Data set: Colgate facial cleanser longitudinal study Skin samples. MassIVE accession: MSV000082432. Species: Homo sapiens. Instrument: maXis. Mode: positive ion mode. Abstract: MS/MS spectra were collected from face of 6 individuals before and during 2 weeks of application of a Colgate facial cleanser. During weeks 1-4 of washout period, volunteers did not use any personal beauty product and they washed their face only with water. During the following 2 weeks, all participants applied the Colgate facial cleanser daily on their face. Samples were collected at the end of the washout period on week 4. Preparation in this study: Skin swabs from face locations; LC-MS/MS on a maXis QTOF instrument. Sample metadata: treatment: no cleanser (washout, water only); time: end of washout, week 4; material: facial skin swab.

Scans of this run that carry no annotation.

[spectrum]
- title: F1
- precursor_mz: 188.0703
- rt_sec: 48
86.090 / 58, 107.084 / 46
118.061 / 59, 125.982 / 68
127.031 / 35, 132.092 / 74
142.057 / 27, 143.115 / 140
144.080 / 122, 146.056 / 110
146.914 / 38, 147.058 / 35
147.079 / 39, 170.036 / 60
170.069 / 70, 171.100 / 35
171.118 / 47, 188.067 / 999

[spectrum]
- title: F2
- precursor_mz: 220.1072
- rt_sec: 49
90.050 / 373, 95.066 / 408
132.104 / 532, 159.094 / 224
173.134 / 591, 176.117 / 999
177.108 / 149, 185.091 / 174
190.989 / 139, 191.012 / 268
202.108 / 273, 220.108 / 537

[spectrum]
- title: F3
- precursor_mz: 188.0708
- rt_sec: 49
118.054 / 200, 118.070 / 345
121.072 / 157, 125.953 / 196
125.983 / 149, 132.109 / 270
141.952 / 137, 142.061 / 196
143.115 / 157, 144.087 / 455
145.085 / 161, 146.054 / 999
146.064 / 815, 169.089 / 290
170.038 / 294, 170.055 / 392
173.107 / 188, 183.958 / 192

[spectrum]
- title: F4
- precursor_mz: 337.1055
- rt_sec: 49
127.051 / 62, 157.043 / 50
161.020 / 76, 169.043 / 73
183.082 / 42, 189.068 / 14
215.093 / 33, 246.104 / 56
255.243 / 93, 302.150 / 54
307.909 / 80, 321.118 / 64
333.169 / 73, 334.296 / 23
335.166 / 94, 335.222 / 65
337.110 / 999

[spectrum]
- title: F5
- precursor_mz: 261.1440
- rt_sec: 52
87.102 / 271, 107.084 / 230
132.098 / 413, 162.038 / 159
167.100 / 169, 171.115 / 115
189.110 / 159, 197.133 / 376
198.113 / 305, 225.142 / 176
238.067 / 112, 242.151 / 430
243.135 / 999, 243.174 / 230
243.233 / 576, 244.114 / 244
245.075 / 220, 249.065 / 163

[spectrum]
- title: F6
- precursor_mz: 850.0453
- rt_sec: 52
212.911 / 40, 246.919 / 36
297.926 / 51, 299.926 / 61
315.964 / 38, 319.931 / 75
403.961 / 39, 451.961 / 88
460.995 / 39, 472.959 / 68
523.964 / 82, 562.010 / 36
583.973 / 38, 611.286 / 49
675.982 / 170, 807.998 / 999
809.006 / 224, 850.045 / 241

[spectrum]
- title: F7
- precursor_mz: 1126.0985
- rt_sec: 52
147.065 / 27, 159.094 / 26
170.056 / 29, 188.070 / 434
189.075 / 55, 203.138 / 31
205.059 / 26, 205.096 / 999
206.099 / 118, 293.119 / 25
306.103 / 22, 565.962 / 43
677.996 / 22, 679.984 / 22
922.013 / 398, 923.007 / 28
924.036 / 24, 944.993 / 25

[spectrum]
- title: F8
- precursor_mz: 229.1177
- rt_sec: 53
106.044 / 149, 116.002 / 234
116.072 / 510, 118.085 / 578
151.115 / 248, 183.115 / 999
185.019 / 128, 204.972 / 181
210.086 / 174, 224.905 / 113
229.121 / 663

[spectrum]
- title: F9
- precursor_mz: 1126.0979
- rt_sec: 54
132.100 / 35, 188.070 / 560
189.072 / 105, 190.082 / 37
203.048 / 26, 203.145 / 35
205.096 / 999, 206.103 / 90
207.057 / 27, 207.107 / 26
209.079 / 22, 210.077 / 27
789.981 / 29, 922.011 / 521
923.013 / 47

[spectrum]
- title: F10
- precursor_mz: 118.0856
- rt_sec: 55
117.055 / 232, 118.063 / 97
118.084 / 999, 118.120 / 163

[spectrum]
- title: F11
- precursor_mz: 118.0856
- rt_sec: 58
85.947 / 149, 118.084 / 999

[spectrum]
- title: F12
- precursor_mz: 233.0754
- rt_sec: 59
139.076 / 116, 185.082 / 92
188.124 / 27, 199.091 / 27
209.943 / 87, 215.135 / 79
217.102 / 68, 224.036 / 49
233.075 / 999

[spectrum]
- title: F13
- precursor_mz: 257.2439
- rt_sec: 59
109.102 / 592, 142.133 / 526
153.127 / 539, 164.069 / 592
173.155 / 828, 181.137 / 946
198.200 / 999, 210.201 / 289
216.019 / 697, 221.185 / 618
242.043 / 684, 243.199 / 710
248.239 / 526

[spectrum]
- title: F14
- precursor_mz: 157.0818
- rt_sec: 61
99.028 / 829, 135.010 / 999

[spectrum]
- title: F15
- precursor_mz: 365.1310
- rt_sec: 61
143.100 / 726, 166.100 / 874
188.066 / 715, 247.069 / 579
262.075 / 534, 305.909 / 125
308.062 / 272, 317.170 / 999
319.108 / 556, 319.156 / 977
338.147 / 238, 341.127 / 500
342.140 / 204, 346.153 / 704

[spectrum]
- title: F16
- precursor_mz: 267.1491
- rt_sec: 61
85.092 / 241, 99.086 / 224
109.066 / 151, 109.090 / 245
120.070 / 241, 183.102 / 276
186.126 / 276, 195.110 / 211
205.083 / 228, 227.084 / 297
227.200 / 177, 243.930 / 284
249.159 / 267, 249.978 / 301
250.134 / 134, 251.219 / 168
251.240 / 177, 267.151 / 999

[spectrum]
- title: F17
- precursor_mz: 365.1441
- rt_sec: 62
166.046 / 119, 183.095 / 124
188.067 / 198, 205.077 / 258
205.095 / 198, 232.935 / 115
243.091 / 94, 256.071 / 109
257.102 / 141, 299.132 / 130
300.142 / 107, 303.119 / 121
304.957 / 111, 318.188 / 124
319.142 / 89, 319.163 / 119
342.180 / 239, 365.139 / 999

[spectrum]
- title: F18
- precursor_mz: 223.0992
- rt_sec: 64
120.082 / 655, 155.969 / 709
173.948 / 193, 176.976 / 559
177.102 / 687, 181.070 / 430
182.983 / 440, 184.003 / 483
187.100 / 537, 207.096 / 806
217.075 / 999

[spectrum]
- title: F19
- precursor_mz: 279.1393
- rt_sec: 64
116.075 / 278, 136.060 / 200
166.083 / 142, 178.978 / 142
221.091 / 204, 232.176 / 145
239.022 / 184, 242.867 / 58
257.193 / 249, 261.166 / 42
261.194 / 162, 279.136 / 999

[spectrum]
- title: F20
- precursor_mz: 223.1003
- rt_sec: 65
166.077 / 901, 177.052 / 431
177.948 / 568, 179.106 / 411
181.079 / 999, 181.113 / 421
200.973 / 627

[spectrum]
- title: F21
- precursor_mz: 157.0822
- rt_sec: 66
84.042 / 246, 102.876 / 63
115.960 / 225, 116.972 / 183
124.995 / 471, 152.995 / 274
157.084 / 999

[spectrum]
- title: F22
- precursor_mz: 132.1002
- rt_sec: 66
86.092 / 163, 113.963 / 363
132.101 / 999

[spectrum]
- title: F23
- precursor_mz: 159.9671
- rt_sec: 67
96.974 / 108, 97.966 / 143
115.974 / 186, 141.088 / 174
141.954 / 166, 159.965 / 999

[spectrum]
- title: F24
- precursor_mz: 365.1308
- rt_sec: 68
151.036 / 114, 182.111 / 145
183.098 / 118, 188.062 / 230
203.037 / 86, 205.097 / 328
218.055 / 105, 220.182 / 101
281.108 / 125, 299.122 / 107
310.208 / 88, 320.149 / 109
337.173 / 81, 342.165 / 86
343.141 / 88, 346.116 / 134
349.057 / 121, 365.134 / 999

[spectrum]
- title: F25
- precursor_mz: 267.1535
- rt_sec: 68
105.069 / 695, 165.158 / 552
177.129 / 464, 183.051 / 424
207.064 / 408, 209.107 / 488
210.053 / 384, 222.203 / 504
235.119 / 519, 237.223 / 400
249.145 / 999, 251.189 / 576
256.937 / 304

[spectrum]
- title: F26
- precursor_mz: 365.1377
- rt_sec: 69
180.136 / 392, 188.076 / 999
189.058 / 392, 208.991 / 307
229.123 / 327, 235.059 / 287
269.246 / 405, 281.145 / 268
285.079 / 379, 298.131 / 346
299.129 / 372, 302.156 / 307
305.138 / 261, 319.128 / 261
322.153 / 261, 342.201 / 300
343.178 / 607, 363.263 / 255

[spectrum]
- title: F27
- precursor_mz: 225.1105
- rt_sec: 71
97.967 / 127, 107.087 / 173
120.080 / 272, 137.132 / 92
143.107 / 122, 155.969 / 78
159.965 / 101, 183.103 / 184
189.129 / 104, 204.008 / 108
207.063 / 138, 207.138 / 136
225.110 / 999

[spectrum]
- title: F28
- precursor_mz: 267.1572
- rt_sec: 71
111.041 / 112, 120.078 / 135
135.113 / 168, 191.032 / 97
193.010 / 88, 193.122 / 51
209.084 / 73, 215.113 / 79
231.211 / 62, 239.245 / 36
244.904 / 40, 248.111 / 61
248.859 / 25, 250.252 / 29
265.249 / 91, 267.154 / 999

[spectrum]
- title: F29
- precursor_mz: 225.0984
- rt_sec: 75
95.081 / 407, 135.069 / 617
159.960 / 802, 166.073 / 999
181.087 / 765, 189.135 / 654
190.083 / 358, 191.150 / 210
200.966 / 321, 207.127 / 703
208.097 / 481, 209.128 / 506

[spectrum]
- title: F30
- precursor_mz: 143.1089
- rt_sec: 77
102.967 / 472, 114.089 / 632
115.974 / 650, 121.957 / 377
125.087 / 999, 129.955 / 424

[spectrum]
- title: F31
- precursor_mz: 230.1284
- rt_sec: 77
83.037 / 294, 85.099 / 247
86.091 / 510, 86.104 / 227
88.078 / 191, 93.037 / 247
116.069 / 999, 117.088 / 235
118.075 / 382, 135.077 / 354
138.092 / 191, 154.125 / 338
164.988 / 294, 183.109 / 581
184.095 / 215, 208.949 / 127
211.094 / 438, 224.901 / 139

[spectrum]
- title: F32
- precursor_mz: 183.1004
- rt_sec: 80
97.099 / 194, 97.961 / 28
97.976 / 104, 112.977 / 178
113.957 / 76, 113.979 / 110
123.086 / 145, 131.986 / 163
137.092 / 176, 141.937 / 125
141.957 / 528, 153.038 / 110
155.098 / 74, 159.960 / 999
160.946 / 145, 160.957 / 140
165.087 / 133, 177.978 / 446

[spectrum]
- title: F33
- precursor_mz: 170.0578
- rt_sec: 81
107.045 / 194, 109.073 / 81
125.090 / 129, 148.169 / 57
151.035 / 153, 151.073 / 257
170.055 / 999

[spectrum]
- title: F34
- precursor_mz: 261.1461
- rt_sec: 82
86.089 / 230, 130.044 / 212
132.099 / 532, 143.106 / 180
169.076 / 259, 170.111 / 173
198.106 / 384, 200.063 / 201
214.017 / 176, 243.218 / 216
244.111 / 999

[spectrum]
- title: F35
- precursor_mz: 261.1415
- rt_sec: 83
130.057 / 485, 132.088 / 902
132.103 / 999, 143.105 / 621
165.133 / 718, 198.104 / 504
201.969 / 446, 203.096 / 843
243.101 / 339, 243.142 / 407
243.251 / 698, 244.086 / 582
244.123 / 252, 244.247 / 504

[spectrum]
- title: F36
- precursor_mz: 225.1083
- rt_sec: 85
99.048 / 692, 99.082 / 634
106.027 / 692, 137.138 / 999
159.970 / 404, 179.016 / 317
185.089 / 413, 203.047 / 490
207.158 / 644, 209.123 / 500
220.895 / 298

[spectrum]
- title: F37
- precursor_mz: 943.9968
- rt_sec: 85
249.067 / 95, 254.858 / 42
287.024 / 81, 318.823 / 121
460.979 / 81, 486.084 / 58
519.951 / 79, 520.947 / 60
577.113 / 102, 593.048 / 102
720.886 / 70, 801.061 / 74
829.957 / 98, 834.029 / 112
841.126 / 112, 863.755 / 123
868.456 / 81, 944.010 / 999

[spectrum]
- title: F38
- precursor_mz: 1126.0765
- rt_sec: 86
188.074 / 504, 189.080 / 102
205.099 / 999, 206.100 / 139
921.902 / 86, 921.960 / 139
922.024 / 197, 922.909 / 21
923.049 / 50

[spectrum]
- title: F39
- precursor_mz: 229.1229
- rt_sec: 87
84.038 / 216, 96.040 / 101
101.054 / 128, 116.072 / 379
117.068 / 90, 118.084 / 254
145.115 / 71, 167.062 / 92
168.117 / 97, 181.042 / 65
183.109 / 999, 184.106 / 88
186.955 / 73, 193.152 / 71
200.971 / 68, 204.965 / 303
210.154 / 91, 211.113 / 178

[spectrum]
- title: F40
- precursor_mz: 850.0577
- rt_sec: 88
227.077 / 101, 228.923 / 77
248.915 / 82, 302.921 / 97
308.981 / 74, 339.945 / 74
359.931 / 145, 471.952 / 77
523.974 / 84, 531.599 / 78
543.963 / 84, 561.958 / 71
574.102 / 73, 665.029 / 66
675.982 / 228, 695.969 / 125
807.994 / 999, 808.986 / 209

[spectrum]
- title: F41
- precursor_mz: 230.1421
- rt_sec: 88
86.092 / 87, 89.053 / 87
116.068 / 533, 116.961 / 132
117.068 / 103, 118.084 / 192
121.098 / 66, 122.119 / 54
150.066 / 85, 151.072 / 89
177.974 / 69, 183.109 / 999
187.163 / 67, 196.093 / 73
211.103 / 180, 211.201 / 110
215.161 / 60

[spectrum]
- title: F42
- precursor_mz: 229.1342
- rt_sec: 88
85.106 / 110, 86.095 / 291
105.036 / 136, 114.973 / 166
116.073 / 371, 118.086 / 249
169.070 / 203, 183.111 / 999
185.114 / 251, 188.007 / 171
193.131 / 178, 210.173 / 168
211.125 / 261, 211.183 / 201

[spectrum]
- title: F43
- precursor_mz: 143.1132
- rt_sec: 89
85.067 / 145, 97.100 / 244
107.082 / 134, 125.099 / 538
131.964 / 94, 143.111 / 999

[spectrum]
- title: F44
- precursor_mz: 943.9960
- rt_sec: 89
261.186 / 90, 267.158 / 130
278.867 / 70, 285.031 / 64
343.187 / 121, 368.996 / 76
393.965 / 37, 449.218 / 47
469.899 / 27, 523.082 / 84
607.044 / 47, 611.129 / 40
618.951 / 53, 625.911 / 47
632.158 / 64, 714.081 / 43
894.069 / 41, 943.986 / 999

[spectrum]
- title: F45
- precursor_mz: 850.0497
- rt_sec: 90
216.944 / 52, 283.126 / 43
319.937 / 45, 359.947 / 69
391.937 / 47, 501.153 / 44
513.545 / 40, 543.957 / 67
563.972 / 53, 615.027 / 49
635.984 / 43, 666.974 / 44
675.977 / 124, 676.971 / 51
807.997 / 999, 808.995 / 220
809.989 / 56, 850.046 / 317

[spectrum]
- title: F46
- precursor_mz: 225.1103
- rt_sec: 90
109.071 / 51, 166.947 / 118
171.025 / 197, 174.045 / 153
181.093 / 100, 182.067 / 112
185.082 / 114, 207.129 / 132
209.120 / 123, 225.114 / 999

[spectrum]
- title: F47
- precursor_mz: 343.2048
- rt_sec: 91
132.041 / 95, 156.081 / 123
163.071 / 480, 181.056 / 104
182.023 / 131, 183.100 / 999
184.070 / 71, 193.104 / 168
214.104 / 112, 218.974 / 127
240.157 / 77, 252.007 / 85
273.101 / 96, 280.079 / 114
283.043 / 81, 285.083 / 87
295.182 / 112, 297.159 / 120

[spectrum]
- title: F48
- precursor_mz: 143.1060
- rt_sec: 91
84.950 / 225, 97.107 / 251
97.966 / 59, 102.002 / 185
107.078 / 232, 108.080 / 282
114.045 / 69, 125.099 / 999

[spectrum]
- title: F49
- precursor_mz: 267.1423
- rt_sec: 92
95.078 / 325, 100.094 / 388
123.125 / 396, 124.010 / 460
127.038 / 507, 127.068 / 396
136.045 / 420, 151.111 / 523
163.079 / 444, 213.117 / 190
223.087 / 151, 227.211 / 151
233.103 / 309, 243.117 / 523
249.045 / 404, 249.110 / 999
250.104 / 262, 250.202 / 610

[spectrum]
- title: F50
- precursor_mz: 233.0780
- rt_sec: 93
159.068 / 726, 167.002 / 958
173.127 / 767, 184.113 / 274
189.095 / 246, 208.962 / 999

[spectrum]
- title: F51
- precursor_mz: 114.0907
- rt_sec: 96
114.054 / 102, 114.094 / 999

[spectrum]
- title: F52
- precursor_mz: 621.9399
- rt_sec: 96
227.898 / 507, 265.947 / 497
267.930 / 428, 268.938 / 396
268.982 / 396, 269.933 / 830
287.911 / 423, 287.939 / 423
331.925 / 645, 333.962 / 502
393.939 / 645, 393.986 / 999
395.239 / 439, 455.996 / 433
475.975 / 766, 476.019 / 444
478.006 / 418, 539.957 / 492

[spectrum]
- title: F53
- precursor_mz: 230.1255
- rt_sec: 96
81.066 / 89, 85.099 / 56
111.077 / 86, 116.070 / 999
117.073 / 126, 145.125 / 91
167.063 / 84, 183.110 / 780
212.204 / 71

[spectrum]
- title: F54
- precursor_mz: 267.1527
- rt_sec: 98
111.111 / 247, 121.035 / 221
131.980 / 144, 157.124 / 176
161.132 / 195, 169.075 / 195
183.100 / 154, 209.188 / 154
221.072 / 166, 224.986 / 186
226.987 / 51, 249.085 / 93
249.217 / 83, 258.094 / 122
267.156 / 999

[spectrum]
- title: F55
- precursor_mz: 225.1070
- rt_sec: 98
95.074 / 89, 125.094 / 96
125.128 / 75, 141.947 / 111
146.041 / 73, 159.971 / 142
183.103 / 70, 189.143 / 64
191.177 / 85, 203.064 / 73
209.147 / 106, 225.106 / 999

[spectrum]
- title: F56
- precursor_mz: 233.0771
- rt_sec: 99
165.009 / 569, 196.794 / 555
197.114 / 500, 217.104 / 791
228.974 / 999

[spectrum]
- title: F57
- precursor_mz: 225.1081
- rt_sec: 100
109.092 / 613, 113.958 / 454
120.077 / 556, 131.972 / 454
142.959 / 556, 154.984 / 477
159.961 / 999, 165.050 / 488
169.074 / 658, 183.103 / 431
197.001 / 420, 209.146 / 863
213.256 / 204

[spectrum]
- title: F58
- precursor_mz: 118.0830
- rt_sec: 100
117.953 / 101, 118.084 / 999
118.120 / 110

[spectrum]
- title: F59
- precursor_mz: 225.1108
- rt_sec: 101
87.095 / 999, 95.082 / 650
100.040 / 891, 101.980 / 517
141.948 / 662, 159.961 / 506
165.119 / 746, 167.097 / 578
182.983 / 482, 184.980 / 469
185.121 / 241, 185.173 / 144
197.092 / 710, 209.092 / 650
209.150 / 638

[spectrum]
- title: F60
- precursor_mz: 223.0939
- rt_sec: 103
123.119 / 169, 149.012 / 112
155.065 / 150, 159.962 / 75
200.977 / 107, 212.944 / 173
218.990 / 112, 223.090 / 999

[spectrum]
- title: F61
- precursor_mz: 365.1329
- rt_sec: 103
165.036 / 120, 176.111 / 89
219.038 / 164, 231.108 / 133
256.187 / 120, 287.110 / 184
299.133 / 130, 301.120 / 181
307.035 / 92, 322.153 / 143
323.079 / 146, 329.191 / 143
347.132 / 46, 362.171 / 95
363.157 / 148, 363.212 / 64
363.286 / 148, 365.132 / 999

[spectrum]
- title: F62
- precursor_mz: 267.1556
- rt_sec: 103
86.097 / 296, 96.075 / 236
111.080 / 356, 125.097 / 310
127.078 / 268, 134.983 / 162
163.102 / 342, 166.084 / 310
166.104 / 305, 175.102 / 162
181.080 / 204, 181.135 / 296
208.137 / 180, 225.068 / 222
229.076 / 190, 249.133 / 227
250.105 / 208, 267.158 / 999

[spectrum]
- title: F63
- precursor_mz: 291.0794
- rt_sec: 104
110.064 / 320, 123.026 / 157
139.042 / 999, 147.030 / 359
150.130 / 286, 165.029 / 230
176.061 / 348, 179.049 / 432
181.038 / 331, 230.127 / 230
231.058 / 174, 231.088 / 247
239.103 / 477, 244.016 / 236
245.970 / 213, 249.120 / 264
250.995 / 303, 274.031 / 224

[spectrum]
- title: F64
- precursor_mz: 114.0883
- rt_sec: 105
113.951 / 241, 113.966 / 248
114.050 / 327, 114.092 / 999

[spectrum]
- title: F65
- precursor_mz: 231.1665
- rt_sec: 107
113.987 / 796, 116.070 / 999
168.010 / 780, 177.134 / 905
189.121 / 983, 195.062 / 655
213.111 / 827, 214.749 / 281
229.220 / 843

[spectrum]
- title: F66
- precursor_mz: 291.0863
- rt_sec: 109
102.056 / 192, 115.052 / 325
120.050 / 286, 123.044 / 681
130.046 / 157, 139.036 / 709
161.072 / 196, 165.051 / 999
166.056 / 293, 181.047 / 185
205.093 / 171, 207.064 / 433
208.065 / 150, 211.099 / 290
219.141 / 196, 246.136 / 311
289.177 / 210, 289.217 / 175

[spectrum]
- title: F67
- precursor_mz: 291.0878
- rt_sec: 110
120.072 / 195, 123.046 / 952
135.043 / 228, 139.041 / 999
165.062 / 204, 166.065 / 202
171.017 / 188, 177.061 / 148
205.107 / 129, 227.071 / 150
233.083 / 132, 246.170 / 143
249.059 / 127, 249.089 / 308
249.192 / 148, 249.997 / 127
272.204 / 214, 273.086 / 143

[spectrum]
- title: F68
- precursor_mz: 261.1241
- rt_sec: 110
91.056 / 530, 120.063 / 295
132.102 / 999, 159.121 / 424
169.091 / 242, 180.074 / 242
189.130 / 363, 194.054 / 454
199.057 / 409, 205.094 / 303
209.114 / 500, 223.136 / 492
232.108 / 341, 237.918 / 401
242.133 / 371, 242.983 / 333
243.123 / 326, 243.223 / 409

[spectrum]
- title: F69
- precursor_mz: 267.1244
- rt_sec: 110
95.080 / 841, 109.096 / 723
111.110 / 697, 125.127 / 447
163.110 / 565, 176.073 / 237
203.139 / 460, 209.074 / 657
209.114 / 999, 225.070 / 684
243.072 / 762, 259.113 / 723
264.039 / 644, 265.060 / 697
265.145 / 762

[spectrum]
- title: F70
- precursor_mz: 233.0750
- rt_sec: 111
129.976 / 197, 139.038 / 191
199.126 / 129, 206.015 / 36
209.012 / 302, 215.198 / 66
231.128 / 155, 233.076 / 999

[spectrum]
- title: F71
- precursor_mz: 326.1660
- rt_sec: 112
112.088 / 769, 156.074 / 477
179.111 / 486, 183.148 / 203
213.142 / 327, 234.142 / 548
240.110 / 398, 246.949 / 575
247.226 / 442, 250.116 / 283
265.121 / 363, 267.119 / 999
281.106 / 557, 284.152 / 424
293.361 / 548, 296.213 / 389
310.148 / 469, 313.852 / 531

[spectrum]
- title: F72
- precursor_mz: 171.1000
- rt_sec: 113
93.066 / 802, 148.014 / 999

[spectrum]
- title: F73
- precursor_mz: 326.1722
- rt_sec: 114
89.058 / 114, 95.063 / 146
140.110 / 192, 152.085 / 134
180.088 / 169, 181.163 / 223
189.091 / 134, 191.115 / 134
195.073 / 141, 199.071 / 137
199.144 / 109, 219.878 / 125
249.261 / 137, 264.168 / 132
275.146 / 127, 280.159 / 999
281.157 / 350, 282.173 / 297

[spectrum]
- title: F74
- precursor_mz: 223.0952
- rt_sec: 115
123.075 / 95, 137.059 / 63
141.958 / 97, 189.046 / 73
205.050 / 124, 206.056 / 116
223.093 / 999
